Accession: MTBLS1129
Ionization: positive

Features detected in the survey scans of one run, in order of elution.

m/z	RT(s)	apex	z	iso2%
124.921	20	1.7e4	-	-
158.963	20	1.7e4	-	-
360.999	20	1.5e4	-	-
106.948	20	1.3e4	-	-
396.876	20	8.5e3	-	-
471.140	20	8.5e3	-	-
387.009	20	2.5e4	-	-
197.100	20	1.3e4	-	-
179.089	20	8.9e3	-	-
213.074	21	2.4e4	-	-
212.850	21	1.0e4	-	-
196.877	21	1.8e4	-	-
180.903	21	1.4e4	-	-
162.954	21	8.2e3	-	-
164.929	21	6.4e3	-	-
169.985	21	2.4e4	-	-
358.189	21	2.1e4	-	-
189.134	21	1.8e4	-	-
369.028	21	1.7e4	-	-
353.054	21	1.7e4	-	-
185.958	21	1.7e4	-	-
169.058	21	1.2e4	-	-
151.047	21	9.3e3	-	-
305.920	21	8.2e3	-	-
157.107	21	7.9e3	-	-
399.146	21	6.2e3	-	-
201.088	21	5.5e3	-	-
112.085	21	4.6e3	-	-
341.988	21	4.3e3	-	-
320.976	22	1.6e4	-	-
241.032	22	1.6e4	-	-
137.070	22	1.5e4	-	-
301.187	22	1.3e4	-	-
124.998	22	1.1e4	-	-
430.015	22	1.1e4	-	-
305.001	22	9.5e3	-	-
467.972	22	9.4e3	-	-
304.163	22	9.2e3	-	-
451.992	22	6.9e3	-	-
290.145	22	6.1e3	-	-
336.949	22	6.0e3	-	-
442.012	22	6.0e3	-	-
298.995	22	2.3e4	-	-
126.021	22	1.7e4	-	-
102.054	22	1.1e4	-	-
276.157	22	7.9e3	-	-
505.242	22	5.8e3	-	-
315.204	22	5.4e3	-	-
408.027	22	3.9e3	-	-
207.009	22	3.7e3	-	-
370.071	22	1.5e4	-	-
324.048	22	5.7e3	-	-
80.972	22	4.3e3	-	-
383.079	22	3.9e3	-	-
214.088	22	2.5e4	1	-
730.246	22	7.5e3	1	-
192.121	22	5.6e3	-	-
174.111	22	5.2e3	-	-
129.063	22	4.8e3	-	-
746.217	22	4.3e3	-	-
132.345	23	2.8e4	-	-
114.065	23	2.5e4	-	-
292.104	23	2.2e4	-	-
543.136	23	1.6e4	1	13
264.118	23	1.3e4	-	-
465.052	23	1.1e4	-	-
449.079	23	1.0e4	-	-
354.078	23	8.4e3	-	-
310.115	23	7.1e3	-	-
136.047	23	7.1e3	-	-
446.037	23	5.3e3	-	-
386.025	23	5.0e3	-	-
115.048	23	4.2e3	-	-
154.057	23	3.7e3	-	-
468.021	23	3.7e3	-	-
527.164	23	2.2e4	1	-
244.078	23	1.9e4	-	-
317.194	23	1.6e4	-	-
369.251	23	7.4e3	-	-
138.054	23	7.2e3	-	-
298.053	23	4.2e3	-	-
70.063	23	4.1e3	-	-
374.211	23	2.0e4	-	-
277.103	23	1.9e4	-	-
517.266	23	1.5e4	1	-
689.217	23	1.5e4	1	-
343.209	23	1.3e4	-	-
705.189	23	1.2e4	-	-
228.978	23	9.4e3	-	-
362.013	23	7.8e3	-	-
403.086	23	7.4e3	-	-
443.188	23	5.0e3	-	-
231.095	23	4.7e3	-	-
416.214	23	4.7e3	-	-
329.195	23	4.7e3	-	-
260.053	23	4.6e3	-	-
346.217	23	4.5e3	-	-
358.706	23	4.4e3	-	-
359.203	23	4.2e3	-	-
282.119	23	4.0e3	-	-
177.007	23	3.9e3	-	-
247.041	24	2.5e4	-	-
363.191	24	2.0e4	-	-
314.085	24	1.8e4	-	-
361.185	24	1.8e4	-	-
112.049	24	1.7e4	-	-
371.059	24	1.2e4	-	-
330.060	24	1.1e4	-	-
346.040	24	1.1e4	-	-
194.047	24	1.0e4	-	-
125.069	24	9.9e3	-	-
188.127	24	9.7e3	-	-
316.103	24	9.3e3	-	-
334.115	24	8.9e3	-	-
186.110	24	7.5e3	-	-
259.137	24	6.9e3	-	-
851.275	24	6.4e3	1	-
88.020	24	6.0e3	-	-
431.242	24	5.6e3	-	-
212.090	24	5.6e3	-	-
428.290	24	5.3e3	-	-
275.936	24	4.6e3	-	-
360.224	24	4.4e3	-	-
431.047	24	4.1e3	-	-
430.238	24	3.9e3	-	-
373.220	24	3.8e3	-	-
139.086	24	3.8e3	-	-
192.159	24	1.4e4	-	-
146.025	24	8.8e3	-	-
390.082	24	8.6e3	-	-
189.126	24	5.0e3	-	-
275.933	24	4.8e3	-	-
172.131	24	4.6e3	-	-
234.905	24	3.9e3	-	-
193.930	24	8.2e3	-	-
279.092	25	7.5e3	1	-
191.972	25	4.8e3	-	-
207.986	25	4.2e3	-	-
270.952	25	1.2e4	-	-
179.991	25	4.4e3	-	-
131.928	25	3.8e3	-	-
136.930	26	2.5e4	-	-
161.978	26	9.8e3	-	-
130.525	26	6.5e3	-	-
147.112	26	5.7e3	-	-
179.987	26	4.3e3	-	-
223.962	26	3.9e3	-	-
204.996	26	7.1e3	-	-
203.223	27	6.2e3	-	-
139.531	27	5.4e3	-	-
249.046	27	4.2e3	1	-
195.968	27	1.8e4	-	-
196.985	27	4.7e3	-	-
113.033	28	1.1e4	-	-
169.035	28	1.1e4	-	-
353.041	28	6.2e3	-	-
177.023	28	3.7e3	-	-
172.974	28	1.1e4	-	-
306.999	28	6.7e3	-	-
232.013	29	8.4e3	-	-
112.005	29	4.3e3	-	-
218.151	29	6.1e3	-	-
123.039	29	5.2e3	-	-
236.995	30	4.0e3	-	-
165.047	30	3.7e3	-	-
128.949	30	1.7e4	-	-
128.018	31	1.3e4	-	-
142.974	31	7.2e3	-	-
156.040	31	6.6e3	-	-
160.985	31	5.1e3	-	-
110.007	31	2.3e4	-	-
159.968	31	6.1e3	-	-
316.104	31	4.9e3	-	-
154.989	31	4.9e3	-	-
334.115	31	4.8e3	-	-
88.952	31	3.0e4	-	-
141.001	31	2.3e4	-	-
88.021	31	1.6e4	-	-
345.211	31	5.3e3	-	-
277.103	32	1.6e4	-	-
160.133	32	1.3e4	1	-
125.070	32	7.6e3	-	-
167.012	32	6.2e3	-	-
182.984	32	3.7e3	-	-
202.038	32	1.4e4	-	-
184.074	32	1.2e4	-	-
196.988	32	2.3e4	-	-
263.008	32	1.1e4	-	-
210.019	32	8.6e3	-	-
259.134	32	7.7e3	-	-
189.123	32	6.6e3	-	-
150.983	32	6.5e3	-	-
390.985	32	5.4e3	-	-
515.145	32	5.3e3	-	-
181.009	32	4.8e3	-	-
105.513	32	3.7e3	-	-
361.181	33	1.4e4	-	-
186.112	33	9.3e3	-	-
368.991	33	8.5e3	-	-
362.011	33	5.3e3	-	-
